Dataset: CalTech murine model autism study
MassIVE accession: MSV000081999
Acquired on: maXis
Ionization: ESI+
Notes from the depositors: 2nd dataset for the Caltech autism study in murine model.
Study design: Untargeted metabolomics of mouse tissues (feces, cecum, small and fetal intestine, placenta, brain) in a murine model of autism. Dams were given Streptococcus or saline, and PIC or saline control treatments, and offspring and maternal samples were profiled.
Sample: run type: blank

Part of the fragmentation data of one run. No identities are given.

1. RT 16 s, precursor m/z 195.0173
```text
mass_to_charge: 92.0627, intensity: 14
mass_to_charge: 98.9756, intensity: 50
mass_to_charge: 111.9841, intensity: 15
mass_to_charge: 132.9570, intensity: 17
mass_to_charge: 134.9404, intensity: 24
mass_to_charge: 135.0437, intensity: 100
mass_to_charge: 136.0455, intensity: 24
mass_to_charge: 142.9517, intensity: 15
mass_to_charge: 155.9706, intensity: 18
mass_to_charge: 169.0110, intensity: 12
mass_to_charge: 173.9779, intensity: 12
mass_to_charge: 176.9519, intensity: 13
mass_to_charge: 177.0027, intensity: 14
mass_to_charge: 195.0143, intensity: 41
```

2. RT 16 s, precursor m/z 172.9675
```text
mass_to_charge: 102.9687, intensity: 36
mass_to_charge: 104.9909, intensity: 48
mass_to_charge: 109.0993, intensity: 36
mass_to_charge: 130.9685, intensity: 41
mass_to_charge: 132.9572, intensity: 33
mass_to_charge: 133.9286, intensity: 36
mass_to_charge: 142.9515, intensity: 62
mass_to_charge: 142.9840, intensity: 34
mass_to_charge: 144.0299, intensity: 58
mass_to_charge: 150.9695, intensity: 88
mass_to_charge: 155.1059, intensity: 32
mass_to_charge: 155.9742, intensity: 100
mass_to_charge: 158.9389, intensity: 33
mass_to_charge: 168.9863, intensity: 38
```

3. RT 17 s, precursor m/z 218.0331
```text
mass_to_charge: 98.9762, intensity: 99
mass_to_charge: 99.0452, intensity: 10
mass_to_charge: 116.9864, intensity: 39
mass_to_charge: 132.9563, intensity: 15
mass_to_charge: 153.0947, intensity: 12
mass_to_charge: 158.9975, intensity: 40
mass_to_charge: 159.0782, intensity: 19
mass_to_charge: 177.0064, intensity: 60
mass_to_charge: 185.1258, intensity: 12
mass_to_charge: 195.0173, intensity: 100
mass_to_charge: 201.0758, intensity: 17
mass_to_charge: 201.1447, intensity: 14
mass_to_charge: 209.9808, intensity: 23
mass_to_charge: 218.0355, intensity: 11
```

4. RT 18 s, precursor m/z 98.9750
```text
mass_to_charge: 98.9745, intensity: 100
```

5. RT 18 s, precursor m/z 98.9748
```text
mass_to_charge: 98.9748, intensity: 100
mass_to_charge: 99.0184, intensity: 2
```

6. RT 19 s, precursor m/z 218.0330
```text
mass_to_charge: 98.9731, intensity: 41
mass_to_charge: 116.9818, intensity: 15
mass_to_charge: 131.9738, intensity: 7
mass_to_charge: 134.9962, intensity: 13
mass_to_charge: 150.9697, intensity: 7
mass_to_charge: 156.1072, intensity: 7
mass_to_charge: 158.0043, intensity: 9
mass_to_charge: 158.9970, intensity: 28
mass_to_charge: 173.9614, intensity: 7
mass_to_charge: 177.0065, intensity: 100
mass_to_charge: 190.9858, intensity: 7
mass_to_charge: 195.0177, intensity: 88
mass_to_charge: 199.1388, intensity: 7
mass_to_charge: 209.0735, intensity: 10
```

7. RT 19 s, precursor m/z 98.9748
```text
mass_to_charge: 98.9745, intensity: 100
mass_to_charge: 99.0450, intensity: 5
mass_to_charge: 99.0823, intensity: 3
```

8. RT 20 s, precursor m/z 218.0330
```text
mass_to_charge: 98.0687, intensity: 10
mass_to_charge: 98.9753, intensity: 75
mass_to_charge: 116.9839, intensity: 42
mass_to_charge: 125.9895, intensity: 12
mass_to_charge: 134.9946, intensity: 11
mass_to_charge: 148.9679, intensity: 10
mass_to_charge: 153.0057, intensity: 15
mass_to_charge: 158.9940, intensity: 45
mass_to_charge: 171.0879, intensity: 10
mass_to_charge: 176.0219, intensity: 37
mass_to_charge: 177.0050, intensity: 100
mass_to_charge: 195.0151, intensity: 76
mass_to_charge: 200.0175, intensity: 13
mass_to_charge: 201.1595, intensity: 15
```

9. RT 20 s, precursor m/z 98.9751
```text
mass_to_charge: 98.9750, intensity: 100
```

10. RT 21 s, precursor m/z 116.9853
```text
mass_to_charge: 76.0381, intensity: 5
mass_to_charge: 97.9868, intensity: 6
mass_to_charge: 98.9750, intensity: 100
mass_to_charge: 106.0295, intensity: 9
```

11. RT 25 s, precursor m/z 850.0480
```text
mass_to_charge: 454.9326, intensity: 4
mass_to_charge: 564.9749, intensity: 4
mass_to_charge: 583.9800, intensity: 14
mass_to_charge: 675.9862, intensity: 14
mass_to_charge: 684.8127, intensity: 4
mass_to_charge: 694.0013, intensity: 5
mass_to_charge: 695.9722, intensity: 4
mass_to_charge: 705.2896, intensity: 5
mass_to_charge: 749.7783, intensity: 5
mass_to_charge: 796.7188, intensity: 6
mass_to_charge: 807.9974, intensity: 100
mass_to_charge: 809.0165, intensity: 18
mass_to_charge: 809.9893, intensity: 6
mass_to_charge: 850.0513, intensity: 22
```

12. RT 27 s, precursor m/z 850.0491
```text
mass_to_charge: 80.9496, intensity: 4
mass_to_charge: 245.9310, intensity: 7
mass_to_charge: 291.9495, intensity: 5
mass_to_charge: 324.9276, intensity: 5
mass_to_charge: 524.0766, intensity: 6
mass_to_charge: 563.9639, intensity: 9
mass_to_charge: 635.9829, intensity: 8
mass_to_charge: 655.9808, intensity: 6
mass_to_charge: 675.9795, intensity: 8
mass_to_charge: 676.0193, intensity: 4
mass_to_charge: 808.0035, intensity: 100
mass_to_charge: 809.0042, intensity: 14
mass_to_charge: 810.0009, intensity: 5
mass_to_charge: 850.0456, intensity: 45
```

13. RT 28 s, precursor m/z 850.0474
```text
mass_to_charge: 182.9673, intensity: 3
mass_to_charge: 227.9277, intensity: 6
mass_to_charge: 247.9359, intensity: 4
mass_to_charge: 319.9333, intensity: 6
mass_to_charge: 457.9742, intensity: 4
mass_to_charge: 544.9624, intensity: 5
mass_to_charge: 565.6989, intensity: 4
mass_to_charge: 675.9879, intensity: 8
mass_to_charge: 768.8458, intensity: 5
mass_to_charge: 797.6666, intensity: 4
mass_to_charge: 807.9175, intensity: 7
mass_to_charge: 807.9976, intensity: 100
mass_to_charge: 808.9964, intensity: 16
mass_to_charge: 850.0576, intensity: 27
```

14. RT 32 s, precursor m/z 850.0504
```text
mass_to_charge: 243.9427, intensity: 6
mass_to_charge: 266.9325, intensity: 5
mass_to_charge: 299.9228, intensity: 4
mass_to_charge: 411.9583, intensity: 6
mass_to_charge: 563.9717, intensity: 6
mass_to_charge: 675.9834, intensity: 8
mass_to_charge: 692.7342, intensity: 5
mass_to_charge: 808.0052, intensity: 100
mass_to_charge: 808.3344, intensity: 6
mass_to_charge: 808.6683, intensity: 5
mass_to_charge: 808.8785, intensity: 6
mass_to_charge: 809.0054, intensity: 13
mass_to_charge: 809.9897, intensity: 5
mass_to_charge: 850.0548, intensity: 30
```

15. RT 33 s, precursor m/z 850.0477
```text
mass_to_charge: 245.9377, intensity: 10
mass_to_charge: 247.0078, intensity: 8
mass_to_charge: 299.9227, intensity: 4
mass_to_charge: 319.9297, intensity: 4
mass_to_charge: 420.9482, intensity: 6
mass_to_charge: 523.9611, intensity: 6
mass_to_charge: 563.9659, intensity: 5
mass_to_charge: 684.2302, intensity: 5
mass_to_charge: 694.0038, intensity: 5
mass_to_charge: 807.7381, intensity: 4
mass_to_charge: 807.9981, intensity: 100
mass_to_charge: 808.7191, intensity: 5
mass_to_charge: 808.9899, intensity: 22
mass_to_charge: 850.0530, intensity: 41
```

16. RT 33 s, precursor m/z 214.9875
```text
mass_to_charge: 109.0998, intensity: 15
mass_to_charge: 132.9583, intensity: 100
mass_to_charge: 142.9506, intensity: 20
mass_to_charge: 150.9619, intensity: 24
mass_to_charge: 155.9728, intensity: 45
mass_to_charge: 169.0094, intensity: 14
mass_to_charge: 173.9601, intensity: 67
mass_to_charge: 173.9829, intensity: 67
mass_to_charge: 181.1228, intensity: 23
mass_to_charge: 191.9749, intensity: 58
mass_to_charge: 192.9887, intensity: 15
mass_to_charge: 199.1687, intensity: 14
mass_to_charge: 209.9818, intensity: 57
mass_to_charge: 210.9874, intensity: 18
```

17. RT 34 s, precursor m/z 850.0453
```text
mass_to_charge: 244.9190, intensity: 5
mass_to_charge: 247.9397, intensity: 5
mass_to_charge: 267.0139, intensity: 5
mass_to_charge: 299.9290, intensity: 9
mass_to_charge: 432.0512, intensity: 6
mass_to_charge: 440.0028, intensity: 5
mass_to_charge: 543.9659, intensity: 14
mass_to_charge: 563.9619, intensity: 5
mass_to_charge: 656.9753, intensity: 6
mass_to_charge: 675.9788, intensity: 11
mass_to_charge: 695.9936, intensity: 7
mass_to_charge: 808.0013, intensity: 100
mass_to_charge: 809.0096, intensity: 30
mass_to_charge: 850.0500, intensity: 52
```

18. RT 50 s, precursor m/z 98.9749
```text
mass_to_charge: 97.9903, intensity: 3
mass_to_charge: 98.6827, intensity: 4
mass_to_charge: 98.9745, intensity: 100
mass_to_charge: 99.0439, intensity: 4
```

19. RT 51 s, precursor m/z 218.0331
```text
mass_to_charge: 98.9745, intensity: 47
mass_to_charge: 116.9868, intensity: 21
mass_to_charge: 132.9536, intensity: 12
mass_to_charge: 133.9323, intensity: 6
mass_to_charge: 133.9578, intensity: 11
mass_to_charge: 140.0102, intensity: 5
mass_to_charge: 153.0119, intensity: 11
mass_to_charge: 158.0151, intensity: 13
mass_to_charge: 158.9980, intensity: 45
mass_to_charge: 173.0813, intensity: 6
mass_to_charge: 175.9833, intensity: 7
mass_to_charge: 177.0047, intensity: 63
mass_to_charge: 193.0065, intensity: 6
mass_to_charge: 195.0162, intensity: 100
```

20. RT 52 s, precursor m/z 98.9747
```text
mass_to_charge: 98.9749, intensity: 100
```

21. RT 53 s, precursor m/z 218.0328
```text
mass_to_charge: 98.9761, intensity: 49
mass_to_charge: 116.9858, intensity: 34
mass_to_charge: 134.9957, intensity: 10
mass_to_charge: 155.0677, intensity: 7
mass_to_charge: 158.9762, intensity: 8
mass_to_charge: 158.9948, intensity: 35
mass_to_charge: 173.0774, intensity: 5
mass_to_charge: 176.0245, intensity: 7
mass_to_charge: 176.9772, intensity: 5
mass_to_charge: 177.0079, intensity: 51
mass_to_charge: 178.0134, intensity: 5
mass_to_charge: 195.0175, intensity: 100
mass_to_charge: 213.0310, intensity: 9
mass_to_charge: 218.0295, intensity: 8
```

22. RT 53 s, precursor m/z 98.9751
```text
mass_to_charge: 80.0485, intensity: 3
mass_to_charge: 80.9754, intensity: 2
mass_to_charge: 83.0493, intensity: 3
mass_to_charge: 98.9756, intensity: 100
```

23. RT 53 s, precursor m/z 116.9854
```text
mass_to_charge: 88.0690, intensity: 11
mass_to_charge: 98.9752, intensity: 100
mass_to_charge: 99.9735, intensity: 10
mass_to_charge: 116.9865, intensity: 67
```

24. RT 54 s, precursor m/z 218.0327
```text
mass_to_charge: 98.9745, intensity: 100
mass_to_charge: 105.0531, intensity: 6
mass_to_charge: 113.9865, intensity: 7
mass_to_charge: 116.0719, intensity: 6
mass_to_charge: 116.9854, intensity: 35
mass_to_charge: 134.9387, intensity: 7
mass_to_charge: 153.0057, intensity: 8
mass_to_charge: 158.9696, intensity: 6
mass_to_charge: 158.9980, intensity: 30
mass_to_charge: 175.9893, intensity: 12
mass_to_charge: 177.0070, intensity: 60
mass_to_charge: 184.1818, intensity: 6
mass_to_charge: 195.0164, intensity: 88
mass_to_charge: 200.0943, intensity: 7
```

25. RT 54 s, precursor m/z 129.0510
```text
mass_to_charge: 86.0601, intensity: 9
mass_to_charge: 96.9885, intensity: 7
mass_to_charge: 98.9774, intensity: 7
mass_to_charge: 101.0246, intensity: 8
mass_to_charge: 110.0595, intensity: 13
mass_to_charge: 111.0461, intensity: 5
mass_to_charge: 118.9398, intensity: 9
mass_to_charge: 129.0513, intensity: 100
```

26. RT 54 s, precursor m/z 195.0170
```text
mass_to_charge: 98.9736, intensity: 9
mass_to_charge: 133.0818, intensity: 12
mass_to_charge: 134.9983, intensity: 7
mass_to_charge: 135.0406, intensity: 17
mass_to_charge: 149.0829, intensity: 9
mass_to_charge: 158.9621, intensity: 9
mass_to_charge: 158.9928, intensity: 30
mass_to_charge: 162.0607, intensity: 7
mass_to_charge: 168.9632, intensity: 8
mass_to_charge: 173.9874, intensity: 14
mass_to_charge: 177.0013, intensity: 19
mass_to_charge: 177.9537, intensity: 11
mass_to_charge: 179.1283, intensity: 8
mass_to_charge: 195.0190, intensity: 100
```

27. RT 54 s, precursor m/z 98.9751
```text
mass_to_charge: 98.0605, intensity: 2
mass_to_charge: 98.0936, intensity: 1
mass_to_charge: 98.9749, intensity: 100
mass_to_charge: 99.0425, intensity: 7
```

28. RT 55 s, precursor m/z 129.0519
```text
mass_to_charge: 84.0828, intensity: 7
mass_to_charge: 85.0603, intensity: 8
mass_to_charge: 100.1276, intensity: 9
mass_to_charge: 112.0752, intensity: 11
mass_to_charge: 113.0580, intensity: 12
mass_to_charge: 129.0508, intensity: 100
```

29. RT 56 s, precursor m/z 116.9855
```text
mass_to_charge: 98.9737, intensity: 100
mass_to_charge: 100.0605, intensity: 8
mass_to_charge: 116.9854, intensity: 44
```

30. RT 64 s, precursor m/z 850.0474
```text
mass_to_charge: 162.9658, intensity: 4
mass_to_charge: 197.0074, intensity: 5
mass_to_charge: 228.9150, intensity: 6
mass_to_charge: 243.9323, intensity: 7
mass_to_charge: 245.9344, intensity: 4
mass_to_charge: 248.9169, intensity: 5
mass_to_charge: 675.9391, intensity: 5
mass_to_charge: 675.9825, intensity: 11
mass_to_charge: 724.8423, intensity: 5
mass_to_charge: 751.0192, intensity: 4
mass_to_charge: 807.8659, intensity: 6
mass_to_charge: 808.0029, intensity: 100
mass_to_charge: 808.9927, intensity: 19
mass_to_charge: 850.0409, intensity: 24
```
